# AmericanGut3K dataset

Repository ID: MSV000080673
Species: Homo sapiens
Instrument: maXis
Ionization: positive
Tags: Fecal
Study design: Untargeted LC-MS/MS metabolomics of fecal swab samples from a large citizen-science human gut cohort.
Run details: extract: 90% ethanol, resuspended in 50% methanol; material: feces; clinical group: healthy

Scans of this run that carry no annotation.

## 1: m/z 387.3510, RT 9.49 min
97.0637 (195), 109.0633 (255), 110.0679 (28), 123.0806 (43), 367.3322 (36), 385.3453 (999), 387.3523 (48)

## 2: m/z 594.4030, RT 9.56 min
83.0846 (85), 89.0567 (70), 184.1763 (88), 187.1132 (115), 227.1996 (123), 228.2016 (85), 230.1138 (83), 235.1682 (83), 283.2627 (83), 310.3075 (250), 311.3317 (80), 489.3322 (85), 591.4048 (133), 594.4027 (999)

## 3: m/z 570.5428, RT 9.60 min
125.1347 (119), 227.2061 (164), 267.2328 (164), 284.2959 (323), 285.2976 (156), 298.3096 (110), 535.5126 (122), 550.5174 (110), 551.5095 (164), 552.5294 (289), 553.5322 (294), 568.3985 (187), 568.5344 (272), 570.5475 (999)

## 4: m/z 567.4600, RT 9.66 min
180.1924 (323), 266.2890 (622), 282.2884 (353), 283.2631 (277), 284.2946 (807), 298.3008 (284), 310.3095 (384), 311.3217 (469), 534.5322 (692), 547.5200 (577), 552.5416 (976), 564.3730 (584), 565.5613 (507), 567.4572 (999)

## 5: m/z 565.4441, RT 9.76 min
132.0840 (31), 282.2796 (127), 284.2858 (31), 310.3108 (37), 326.2694 (120), 344.2719 (43), 496.2984 (31), 511.0361 (37), 544.4891 (30), 546.4955 (33), 562.3375 (56), 563.3260 (35), 563.3792 (36), 565.4467 (999)

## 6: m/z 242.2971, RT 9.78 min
156.0675 (543), 184.2100 (999), 186.2209 (971), 198.0980 (657)

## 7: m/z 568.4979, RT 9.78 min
76.0389 (170), 253.2124 (93), 266.2597 (70), 282.2781 (278), 283.2809 (143), 304.2914 (65), 309.3285 (61), 310.3073 (139), 326.2689 (215), 344.2877 (69), 565.4432 (999), 565.5545 (102), 566.4495 (573), 566.5742 (120)

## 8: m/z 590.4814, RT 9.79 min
97.0624 (87), 107.0841 (93), 138.0595 (102), 177.1631 (84), 310.3063 (96), 405.2814 (87), 570.4276 (80), 586.3296 (87), 586.9125 (96), 587.4057 (179), 587.5038 (179), 588.3898 (102), 588.4741 (80), 590.4790 (999)

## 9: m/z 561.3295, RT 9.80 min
107.0851 (72), 124.0902 (129), 131.0718 (72), 171.1349 (82), 237.0452 (87), 282.2723 (127), 300.0661 (99), 310.3143 (159), 438.3923 (97), 546.5325 (129), 547.3218 (102), 559.3810 (999), 559.5301 (122), 561.3242 (947)

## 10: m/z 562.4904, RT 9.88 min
135.1145 (179), 149.1341 (141), 153.1222 (231), 215.1799 (174), 264.2675 (438), 279.2287 (834), 282.2766 (231), 310.3102 (170), 501.4251 (146), 515.3286 (193), 516.3206 (217), 559.3801 (999), 560.3832 (848), 560.4904 (419)

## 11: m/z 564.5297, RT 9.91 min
153.0881 (113), 203.1792 (120), 264.2682 (999), 265.2742 (306), 279.2332 (226), 282.2776 (299), 310.3153 (130), 528.5065 (142), 546.5242 (831), 547.5285 (267), 548.5386 (123), 561.3179 (518), 562.3164 (185), 562.3488 (195)

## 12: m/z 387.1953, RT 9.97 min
133.0830 (55), 189.2113 (59), 191.1769 (39), 209.0174 (43), 299.1691 (59), 319.9917 (63), 339.3431 (43), 341.1872 (93), 367.3394 (53), 385.2511 (284), 387.1993 (999)
